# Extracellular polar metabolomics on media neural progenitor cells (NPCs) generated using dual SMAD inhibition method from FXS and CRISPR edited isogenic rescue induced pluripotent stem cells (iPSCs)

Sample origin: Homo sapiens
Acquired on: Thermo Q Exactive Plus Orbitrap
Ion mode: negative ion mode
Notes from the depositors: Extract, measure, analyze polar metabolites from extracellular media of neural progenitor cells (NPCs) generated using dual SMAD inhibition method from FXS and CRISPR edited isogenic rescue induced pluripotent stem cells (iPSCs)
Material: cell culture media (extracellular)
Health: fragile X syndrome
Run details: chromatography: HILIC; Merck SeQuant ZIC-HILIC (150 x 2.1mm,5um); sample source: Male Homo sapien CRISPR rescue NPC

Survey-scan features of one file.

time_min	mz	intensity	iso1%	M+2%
8.16	145.054	1.9e6	-	-
8.16	145.067	1.6e6	-	-
8.20	145.061	2.9e8	0	1
8.20	94.979	3.7e7	-	-
8.20	127.050	2.8e7	6	-
8.20	146.064	1.6e7	2	-
8.20	76.969	9.3e6	-	-
8.20	124.006	6.2e6	2	5
8.20	313.113	3.4e6	10	2
8.20	131.045	3.4e6	-	-
8.20	165.018	2.4e6	11	-
8.20	146.058	2.2e6	3	-
8.20	95.979	2.1e6	-	-
8.20	121.028	1.5e6	8	-
8.20	101.071	1.5e6	-	-
8.20	96.976	1.3e6	-	-
8.20	125.034	1.1e6	-	-
8.21	290.088	1.8e6	12	-
8.23	109.039	2.8e6	-	-
8.23	82.028	1.4e6	7	-
8.23	113.034	8.8e5	-	-
8.23	167.043	8.3e5	-	-
8.25	128.034	2.8e7	6	1
8.27	94.979	2.8e7	-	-
8.27	83.024	9.2e5	-	-
8.30	106.040	5.2e6	-	-
8.30	466.124	1.9e6	16	3
8.30	145.067	1.2e6	-	-
8.32	319.027	2.1e6	11	6
8.33	487.178	2.0e7	20	5
8.34	131.045	1.1e7	5	-
8.34	113.034	2.1e6	5	-
8.34	101.023	2.1e6	-	-
8.34	75.007	9.0e5	-	-
8.37	145.051	1.2e6	-	-
8.37	130.086	1.1e6	-	-
8.39	341.109	7.5e6	14	3
8.39	473.163	3.8e6	19	4
8.39	154.946	2.0e6	-	-
8.42	377.086	2.4e6	13	31
8.46	94.979	3.4e7	-	-
8.46	76.969	8.7e6	-	-
8.46	154.946	5.1e6	-	-
8.46	96.976	1.2e6	-	-
8.46	104.034	1.2e6	-	-
8.49	125.023	1.5e6	-	-
8.51	106.040	3.2e6	-	-
8.51	113.023	1.1e6	-	-
8.53	94.979	2.9e7	-	-
8.53	76.969	7.8e6	-	-
8.56	154.946	5.5e6	-	-
8.56	96.976	1.0e6	-	-
8.56	446.152	7.7e5	-	-
8.58	106.040	5.4e6	5	3
8.58	107.035	4.0e6	4	-
8.61	132.056	1.7e6	8	-
8.61	145.051	1.3e6	-	-
8.61	121.051	7.9e5	-	-
8.61	121.040	7.3e5	-	-
8.63	104.034	1.6e7	4	-
8.63	74.023	4.5e6	2	-
8.65	134.046	5.8e6	-	-
8.65	278.001	2.3e6	-	-
8.65	125.023	1.5e6	-	-
8.65	146.045	1.3e6	9	-
8.68	76.969	8.1e6	-	-
8.68	113.023	1.1e6	-	-
8.68	88.039	8.0e5	-	-
8.70	94.979	3.3e7	-	-
8.70	174.040	1.2e7	7	1
8.70	96.976	1.1e6	-	-
8.73	106.040	3.5e6	-	-
8.73	130.050	9.7e5	-	-
8.77	101.023	9.7e5	-	-
8.80	76.969	8.5e6	-	-
8.80	154.946	6.6e6	-	-
8.80	89.023	5.1e6	-	-
8.82	208.934	9.0e5	-	-
8.85	232.924	4.0e6	-	-
8.87	107.035	2.8e6	-	-
8.89	96.976	1.2e6	-	-
8.92	94.979	2.9e7	-	-
8.94	87.007	6.1e6	-	-
8.99	190.017	3.3e6	-	-
9.01	112.039	8.3e6	5	-
9.06	175.024	1.8e7	7	1
9.06	87.007	1.4e7	3	1
9.06	113.023	2.6e6	-	-
9.06	157.013	2.4e6	7	-
9.06	96.976	1.0e6	-	-
9.09	117.018	2.5e6	4	-
9.09	125.023	1.5e6	-	-
9.11	76.969	7.8e6	-	-
9.13	94.979	3.0e7	0	-
9.21	128.034	1.9e6	-	-
9.21	147.029	1.1e6	-	-
9.23	129.018	7.9e5	-	-
9.28	94.979	3.0e7	-	-
9.28	76.969	7.9e6	-	-
9.28	145.061	8.5e5	-	-
9.30	134.046	5.5e6	-	-
9.30	145.013	2.1e6	7	-
9.30	113.023	9.6e5	-	-
9.33	101.023	2.1e6	4	-
9.33	125.023	1.3e6	-	-
9.33	96.976	1.2e6	-	-
9.45	154.946	7.7e6	-	-
9.45	106.040	5.6e6	-	-
9.45	107.035	3.9e6	-	-
9.45	130.086	7.6e5	-	-
9.47	292.892	2.0e6	-	-
9.52	94.979	3.2e7	-	-
9.52	76.969	8.1e6	-	-
9.52	125.023	1.2e6	-	-
9.54	115.002	1.0e6	-	-
9.61	117.018	9.9e5	-	-
9.64	133.013	1.2e7	4	1
9.64	125.023	1.4e6	-	-
9.66	76.969	7.9e6	-	-
9.66	179.055	7.5e6	7	1
9.66	161.045	4.3e6	-	-
9.66	107.035	3.3e6	-	-
9.69	96.976	1.1e6	-	-
9.71	94.979	2.9e7	-	-
9.73	125.023	1.2e6	-	-
9.76	101.023	8.1e5	-	-
9.81	76.969	7.5e6	-	-
9.81	96.976	1.1e6	-	-
9.83	154.946	7.9e6	-	-
9.88	94.979	3.2e7	-	-
9.88	106.040	7.0e6	-	-
9.88	107.035	4.7e6	-	-
9.88	173.957	2.1e6	-	-
9.88	174.954	1.4e6	-	-
9.88	91.029	8.6e5	-	-
9.90	172.957	2.1e7	-	-
9.90	76.969	8.0e6	-	-
9.90	89.023	4.0e6	-	-
9.90	155.946	9.1e5	-	-
9.90	101.023	7.7e5	-	-
9.95	125.023	1.2e6	-	-
9.97	113.023	7.3e5	-	-
10.07	154.946	8.0e6	-	-
10.07	232.924	5.0e6	-	-
10.07	133.013	2.6e6	-	-
10.07	125.023	1.7e6	-	-
10.07	96.976	1.2e6	-	-
10.09	94.979	3.2e7	-	-
10.09	134.046	5.2e6	-	-
10.09	161.045	3.7e6	-	-
10.09	281.108	1.9e6	-	-
10.09	95.979	1.8e6	-	-
10.09	113.023	7.8e5	-	-
10.10	263.097	1.1e6	-	-
10.14	76.969	7.1e6	-	-
10.19	154.946	8.2e6	-	-
10.21	233.924	7.6e5	-	-
10.23	113.023	8.0e5	-	-
10.26	134.046	5.4e6	-	-
10.26	125.023	1.3e6	-	-
10.28	76.969	7.0e6	-	-
10.28	83.024	1.0e6	-	-
10.28	121.040	7.7e5	-	-
10.31	106.040	5.4e6	6	4
10.31	161.045	3.7e6	-	-
10.31	109.039	1.6e6	6	4
10.31	145.051	1.5e6	9	6
10.31	122.035	7.8e5	-	-
10.31	91.029	7.6e5	-	-
10.31	148.051	7.5e5	10	-
10.33	107.035	4.0e6	5	-
10.33	132.056	1.7e6	8	-
10.33	121.051	9.0e5	-	-
10.33	118.040	7.5e5	-	-
10.33	440.133	4.7e6	21	3
10.35	89.023	4.0e6	-	-
10.35	199.969	1.1e6	-	-
10.35	101.023	7.9e5	-	-
10.38	94.979	3.0e7	-	-
10.38	154.946	7.5e6	-	-
10.38	76.969	7.4e6	-	-
10.45	125.023	1.3e6	-	-
10.50	154.946	7.7e6	-	-
10.50	310.902	1.4e6	-	-
10.50	113.023	8.5e5	-	-
10.55	94.979	2.9e7	-	-
10.55	76.969	7.4e6	-	-
10.62	154.946	7.6e6	-	-
10.67	94.979	2.9e7	-	-
10.67	106.040	4.9e6	-	-
10.67	107.035	3.1e6	-	-
10.67	96.976	1.0e6	-	-
10.74	96.959	5.2e6	-	-
10.74	121.051	7.7e5	-	-
10.74	406.903	2.4e6	19	13
10.74	484.880	9.1e5	27	18
10.76	134.046	5.7e6	-	-
10.76	135.944	2.2e6	-	-
10.76	137.939	9.4e5	-	-
10.76	311.169	8.0e5	17	6
